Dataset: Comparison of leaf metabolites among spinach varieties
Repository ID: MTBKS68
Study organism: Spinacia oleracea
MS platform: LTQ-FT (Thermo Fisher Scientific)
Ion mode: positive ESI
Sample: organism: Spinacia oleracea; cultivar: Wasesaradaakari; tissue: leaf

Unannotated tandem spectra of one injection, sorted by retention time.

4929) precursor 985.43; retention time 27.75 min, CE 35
m/z | 946.64 | 965.71 | 909.50 | 800.75 | 942.26 | 952.32 | 323.07 | 858.82 | 503.93 | 613.02 | 968.21 | 512.31 | 706.25 | 596.05 | 971.05 | 882.78 | 538.45 | 319.21 | 624.54 | 660.51 | 822.54 | 852.96 | 315.14 | 805.58 | 953.53 | 421.03 | 939.22 | 472.29
Height | 1000 | 975 | 792 | 602 | 441 | 419 | 310 | 297 | 296 | 243 | 224 | 216 | 192 | 192 | 167 | 158 | 155 | 147 | 127 | 124 | 117 | 111 | 104 | 101 | 100 | 97 | 88 | 67

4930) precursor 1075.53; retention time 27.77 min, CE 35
m/z | 958.46 | 1044.35 | 510.69 | 746.39 | 637.29 | 792.07 | 1045.47 | 898.90 | 616.46 | 1029.22
Height | 1000 | 325 | 180 | 149 | 132 | 86 | 84 | 82 | 54 | 53

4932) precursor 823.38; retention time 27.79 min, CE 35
m/z | 792.55 | 776.66 | 489.98 | 812.61 | 548.35 | 481.71 | 451.70 | 441.68 | 746.86 | 765.10 | 553.25 | 556.99 | 804.65 | 487.00 | 700.74 | 629.46 | 703.13 | 423.59 | 790.13 | 752.19 | 657.14 | 438.82 | 773.40 | 248.84 | 625.36 | 701.70 | 728.42 | 247.45
Height | 1000 | 746 | 580 | 523 | 468 | 306 | 303 | 279 | 252 | 241 | 233 | 232 | 199 | 170 | 169 | 166 | 161 | 135 | 125 | 125 | 125 | 122 | 121 | 119 | 118 | 99 | 88 | 73

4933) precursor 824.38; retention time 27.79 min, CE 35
m/z | 806.14 | 756.13 | 812.76 | 786.66 | 701.86 | 703.02 | 748.11 | 780.16 | 651.37 | 793.87 | 452.35 | 736.79 | 760.20 | 464.34 | 628.16 | 611.02 | 778.11 | 629.35 | 729.77 | 325.53 | 410.13 | 422.80 | 606.27 | 686.49 | 483.41 | 284.62 | 616.41 | 684.22
Height | 1000 | 794 | 727 | 330 | 291 | 284 | 283 | 272 | 207 | 203 | 190 | 172 | 160 | 149 | 146 | 124 | 119 | 105 | 74 | 70 | 70 | 51 | 51 | 49 | 46 | 44 | 42 | 40

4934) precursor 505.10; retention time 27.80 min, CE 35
m/z | 329.10
Height | 1000

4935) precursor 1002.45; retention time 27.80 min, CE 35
m/z | 469.20 | 389.37 | 701.17 | 805.29 | 984.60 | 451.42 | 729.24 | 703.64 | 433.23 | 776.39 | 656.45 | 627.13 | 665.15 | 425.28 | 385.19 | 313.59 | 742.84 | 441.58 | 781.26 | 804.53 | 940.64 | 967.02 | 657.50 | 761.38 | 440.75 | 747.38
Height | 1000 | 384 | 351 | 309 | 261 | 260 | 219 | 198 | 183 | 176 | 174 | 173 | 173 | 169 | 159 | 159 | 134 | 129 | 109 | 109 | 108 | 104 | 99 | 73 | 63 | 53

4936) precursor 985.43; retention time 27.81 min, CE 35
m/z | 954.95 | 851.07 | 865.32 | 949.63 | 904.93 | 787.31 | 823.29 | 933.85 | 708.00 | 817.94 | 717.42 | 693.21 | 950.52 | 952.56 | 951.86 | 829.12
Height | 1000 | 598 | 418 | 385 | 306 | 232 | 232 | 204 | 146 | 114 | 104 | 99 | 92 | 76 | 68 | 62

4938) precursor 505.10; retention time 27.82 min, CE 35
m/z | 329.08
Height | 1000

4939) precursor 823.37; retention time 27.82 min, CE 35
m/z | 776.96 | 548.83 | 553.56 | 726.41 | 469.12 | 652.26 | 795.05 | 427.67 | 647.32 | 302.22 | 320.85 | 786.99 | 423.21 | 237.51 | 703.40 | 735.15 | 555.64 | 381.36 | 784.79 | 441.12 | 780.75 | 746.41 | 805.21 | 739.08 | 701.08 | 814.33 | 790.17 | 765.35
Height | 1000 | 678 | 656 | 560 | 431 | 409 | 343 | 342 | 329 | 262 | 241 | 227 | 227 | 208 | 208 | 207 | 182 | 168 | 168 | 159 | 157 | 148 | 128 | 125 | 117 | 117 | 110 | 106

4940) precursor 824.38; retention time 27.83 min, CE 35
m/z | 787.43 | 451.06 | 768.53 | 736.43 | 628.73 | 397.36 | 702.47 | 748.02 | 660.99 | 583.09 | 427.30 | 805.92 | 378.22 | 415.92 | 704.19 | 554.51 | 813.58 | 685.87 | 739.15 | 789.46 | 760.30 | 474.28 | 808.87 | 424.41 | 413.23 | 730.06 | 367.17 | 644.26
Height | 1000 | 428 | 393 | 365 | 340 | 309 | 298 | 279 | 263 | 254 | 249 | 228 | 228 | 222 | 211 | 200 | 194 | 193 | 182 | 174 | 173 | 163 | 153 | 146 | 144 | 126 | 119 | 104

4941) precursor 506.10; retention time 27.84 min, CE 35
m/z | 330.10 | 329.17
Height | 1000 | 491

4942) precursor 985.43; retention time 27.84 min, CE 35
m/z | 964.18 | 694.96 | 947.12 | 950.08 | 391.26 | 944.03 | 702.80 | 931.44 | 768.31 | 942.61 | 595.57 | 941.51 | 657.50 | 808.59 | 684.56
Height | 1000 | 436 | 227 | 207 | 201 | 162 | 161 | 158 | 116 | 107 | 86 | 82 | 82 | 46 | 39

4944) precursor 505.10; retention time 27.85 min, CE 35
m/z | 329.08
Height | 1000

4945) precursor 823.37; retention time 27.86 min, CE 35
m/z | 789.61 | 548.57 | 777.21 | 746.96 | 783.55 | 683.52 | 800.85 | 555.38 | 697.19 | 583.03 | 661.27 | 423.36 | 808.47 | 701.20 | 805.29 | 468.87 | 794.42 | 722.04 | 451.10 | 773.31 | 728.97 | 702.90 | 486.95 | 407.04 | 611.44 | 542.45 | 444.48 | 663.39
Height | 1000 | 631 | 479 | 455 | 450 | 344 | 284 | 279 | 278 | 237 | 229 | 207 | 197 | 161 | 150 | 140 | 138 | 138 | 138 | 134 | 131 | 130 | 128 | 112 | 104 | 104 | 103 | 102

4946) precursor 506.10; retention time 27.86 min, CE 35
m/z | 330.14 | 329.18
Height | 1000 | 403

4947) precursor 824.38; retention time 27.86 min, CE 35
m/z | 553.49 | 806.30 | 548.83 | 626.02 | 747.88 | 684.27 | 801.20 | 554.26 | 662.11 | 617.74 | 750.11 | 730.11 | 515.86 | 704.01 | 413.33 | 634.55 | 668.20 | 742.96 | 424.08 | 451.46 | 760.47 | 778.45 | 317.34 | 777.84 | 422.91 | 453.39 | 550.11 | 591.31
Height | 1000 | 780 | 688 | 355 | 351 | 242 | 226 | 171 | 171 | 161 | 139 | 132 | 119 | 111 | 103 | 101 | 78 | 75 | 71 | 71 | 67 | 64 | 49 | 48 | 44 | 31 | 29 | 20

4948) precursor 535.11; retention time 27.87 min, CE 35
m/z | 359.06
Height | 1000

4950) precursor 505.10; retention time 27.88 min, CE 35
m/z | 329.06
Height | 1000

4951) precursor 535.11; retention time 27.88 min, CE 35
m/z | 359.09
Height | 1000

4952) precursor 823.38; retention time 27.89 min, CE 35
m/z | 776.94 | 790.22 | 598.11 | 683.77 | 746.98 | 768.68 | 759.06 | 405.51 | 803.16 | 487.13 | 660.98 | 647.39 | 371.30 | 805.33 | 527.49 | 469.10 | 791.17 | 441.63 | 718.05 | 382.87 | 680.76 | 351.19 | 701.03 | 491.15 | 703.19 | 743.62 | 231.42 | 520.93
Height | 1000 | 464 | 394 | 375 | 335 | 298 | 266 | 257 | 253 | 246 | 231 | 226 | 218 | 194 | 193 | 181 | 119 | 110 | 110 | 87 | 85 | 83 | 80 | 77 | 72 | 57 | 55 | 45

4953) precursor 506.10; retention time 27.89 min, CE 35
m/z | 330.07 | 329.05
Height | 1000 | 541

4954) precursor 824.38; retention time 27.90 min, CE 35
m/z | 809.26 | 460.18 | 798.52 | 561.39 | 389.84 | 717.66 | 752.26 | 704.19 | 554.58 | 646.49 | 731.56 | 777.83 | 553.67 | 662.33 | 795.28 | 625.14 | 648.14 | 487.03 | 275.23 | 750.38 | 702.56 | 747.83 | 536.01 | 595.27 | 556.49 | 630.48 | 792.52 | 806.12
Height | 1000 | 841 | 611 | 589 | 586 | 522 | 521 | 465 | 439 | 426 | 413 | 397 | 396 | 315 | 307 | 278 | 254 | 244 | 227 | 218 | 183 | 181 | 161 | 159 | 149 | 143 | 127 | 121

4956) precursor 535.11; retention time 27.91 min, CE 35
m/z | 359.10
Height | 1000

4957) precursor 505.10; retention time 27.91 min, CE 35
m/z | 329.10
Height | 1000

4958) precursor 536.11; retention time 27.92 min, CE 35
m/z | 360.17 | 359.10
Height | 1000 | 649

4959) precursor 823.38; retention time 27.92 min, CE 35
m/z | 606.41 | 810.32 | 805.01 | 776.97 | 553.11 | 746.89 | 703.28 | 729.07 | 451.33 | 584.94 | 548.58 | 407.38 | 721.90 | 681.65 | 563.18 | 789.27 | 723.34 | 574.32 | 733.21 | 469.08 | 247.10 | 759.01 | 399.95 | 809.01 | 638.04 | 633.29 | 655.29
Height | 1000 | 977 | 914 | 787 | 652 | 647 | 619 | 498 | 468 | 463 | 438 | 435 | 395 | 388 | 364 | 302 | 298 | 273 | 212 | 200 | 173 | 155 | 144 | 132 | 79 | 71 | 38

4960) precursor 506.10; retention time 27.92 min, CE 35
m/z | 330.13 | 329.15
Height | 1000 | 609

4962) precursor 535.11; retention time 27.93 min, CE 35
m/z | 359.11
Height | 1000

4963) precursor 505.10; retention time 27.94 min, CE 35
m/z | 329.05
Height | 1000

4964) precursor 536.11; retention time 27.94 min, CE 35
m/z | 359.08 | 360.07
Height | 1000 | 387

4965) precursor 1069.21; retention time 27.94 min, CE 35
m/z | 1002.39 | 1040.66 | 994.46 | 785.51 | 706.46 | 726.73 | 1042.08
Height | 1000 | 801 | 564 | 277 | 251 | 138 | 87

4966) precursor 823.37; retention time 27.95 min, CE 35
m/z | 696.48 | 805.38 | 789.87 | 758.27 | 720.62 | 723.07 | 739.11 | 441.24 | 747.04 | 643.33 | 777.24 | 647.24 | 315.06 | 409.59 | 666.45 | 761.93 | 729.27 | 423.41 | 469.46 | 617.94 | 793.61 | 779.85 | 451.27 | 645.85 | 370.97 | 376.26 | 684.84 | 596.45
Height | 1000 | 990 | 878 | 676 | 640 | 605 | 602 | 563 | 474 | 452 | 412 | 390 | 351 | 297 | 289 | 204 | 203 | 191 | 180 | 149 | 149 | 144 | 138 | 117 | 105 | 80 | 57 | 52

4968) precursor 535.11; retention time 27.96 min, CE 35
m/z | 359.10
Height | 1000

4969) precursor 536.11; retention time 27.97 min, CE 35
m/z | 360.07 | 359.15
Height | 1000 | 575

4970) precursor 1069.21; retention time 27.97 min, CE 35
m/z | 1032.50 | 1029.61 | 998.20 | 786.25 | 828.11 | 1048.65 | 1033.28 | 996.65 | 871.72 | 1045.04 | 972.68 | 1050.64
Height | 1000 | 549 | 330 | 289 | 284 | 282 | 233 | 228 | 227 | 155 | 131 | 109

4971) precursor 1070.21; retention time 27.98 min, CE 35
m/z | 1029.98 | 985.69 | 1040.21 | 1037.84 | 870.60 | 945.50 | 1010.11 | 925.47 | 989.32 | 813.36 | 1049.24 | 1007.99 | 1025.66 | 932.38 | 946.50 | 898.20 | 603.21 | 524.47 | 901.14 | 325.25 | 1023.84 | 1043.41 | 915.22 | 967.60 | 750.25 | 491.12 | 768.42 | 934.29
Height | 1000 | 604 | 438 | 434 | 414 | 408 | 360 | 360 | 303 | 280 | 239 | 231 | 169 | 155 | 146 | 144 | 142 | 140 | 135 | 120 | 81 | 66 | 61 | 58 | 50 | 50 | 48 | 48

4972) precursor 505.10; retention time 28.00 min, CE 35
m/z | 329.09
Height | 1000

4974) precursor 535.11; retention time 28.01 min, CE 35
m/z | 359.04
Height | 1000

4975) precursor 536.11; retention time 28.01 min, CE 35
m/z | 359.08 | 360.05
Height | 1000 | 902

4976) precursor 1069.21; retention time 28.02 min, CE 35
m/z | 918.17 | 932.40 | 740.73 | 1055.11 | 498.24 | 487.16
Height | 1000 | 385 | 368 | 311 | 256 | 162

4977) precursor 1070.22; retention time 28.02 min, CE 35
m/z | 1029.76 | 926.80 | 825.19 | 880.97 | 850.09 | 931.56 | 1010.49 | 1011.84 | 367.46 | 488.03 | 767.71 | 714.11 | 698.42 | 633.23 | 319.05 | 866.16
Height | 1000 | 561 | 464 | 409 | 387 | 317 | 280 | 220 | 166 | 162 | 162 | 122 | 75 | 69 | 60 | 57

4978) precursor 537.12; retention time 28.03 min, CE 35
m/z | 360.11 | 361.14 | 359.10
Height | 1000 | 600 | 533

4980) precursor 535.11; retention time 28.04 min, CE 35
m/z | 359.06
Height | 1000

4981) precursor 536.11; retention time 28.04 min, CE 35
m/z | 359.12 | 360.14
Height | 1000 | 701

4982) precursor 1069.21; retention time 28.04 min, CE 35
m/z | 1037.54 | 875.26 | 720.20 | 928.40 | 826.88 | 758.24 | 892.21 | 628.71 | 860.53 | 381.49 | 1051.02
Height | 1000 | 765 | 252 | 208 | 193 | 125 | 119 | 83 | 70 | 57 | 54

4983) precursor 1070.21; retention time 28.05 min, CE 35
m/z | 1035.53 | 1022.37 | 725.34 | 804.38 | 1007.89 | 1009.40 | 1037.96 | 710.70 | 586.45 | 956.80 | 977.68 | 970.13 | 1010.69 | 861.58 | 1025.72 | 548.34 | 924.13 | 767.57 | 830.02 | 932.29 | 1052.62 | 298.42 | 962.00
Height | 1000 | 876 | 656 | 652 | 499 | 497 | 478 | 365 | 261 | 244 | 222 | 220 | 163 | 140 | 124 | 85 | 81 | 79 | 68 | 62 | 61 | 39 | 28

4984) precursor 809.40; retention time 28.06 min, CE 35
m/z | 791.39 | 780.25 | 680.34 | 781.29 | 715.91 | 763.47 | 784.86 | 715.18 | 681.32 | 744.35 | 774.66 | 556.58 | 790.31 | 629.27 | 787.80 | 492.23 | 765.64 | 747.30 | 509.07 | 476.79 | 792.59 | 632.10 | 698.51 | 585.32 | 735.71 | 713.30 | 697.33 | 535.15
Height | 1000 | 982 | 815 | 669 | 616 | 536 | 494 | 493 | 490 | 442 | 423 | 262 | 254 | 253 | 244 | 211 | 195 | 185 | 179 | 171 | 168 | 161 | 152 | 144 | 143 | 139 | 138 | 122

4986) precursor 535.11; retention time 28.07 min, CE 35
m/z | 359.04
Height | 1000

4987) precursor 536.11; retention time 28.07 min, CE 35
m/z | 360.11 | 359.15
Height | 1000 | 963

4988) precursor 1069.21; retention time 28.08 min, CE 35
m/z | 974.80 | 1027.84 | 1011.85 | 659.48 | 975.40 | 1027.21 | 840.21 | 932.38 | 748.39 | 725.20 | 483.87 | 1029.05
Height | 1000 | 626 | 576 | 342 | 250 | 250 | 214 | 203 | 153 | 63 | 54 | 36

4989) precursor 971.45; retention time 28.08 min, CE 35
m/z | 748.82 | 883.16 | 892.26 | 765.24 | 865.77 | 906.98 | 860.18 | 895.88 | 774.75 | 815.79 | 795.45 | 864.24 | 509.13 | 696.38 | 615.29 | 442.45 | 549.60 | 618.65 | 356.33 | 684.81
Height | 1000 | 828 | 618 | 543 | 486 | 472 | 409 | 408 | 364 | 355 | 346 | 269 | 263 | 214 | 192 | 178 | 144 | 103 | 98 | 81
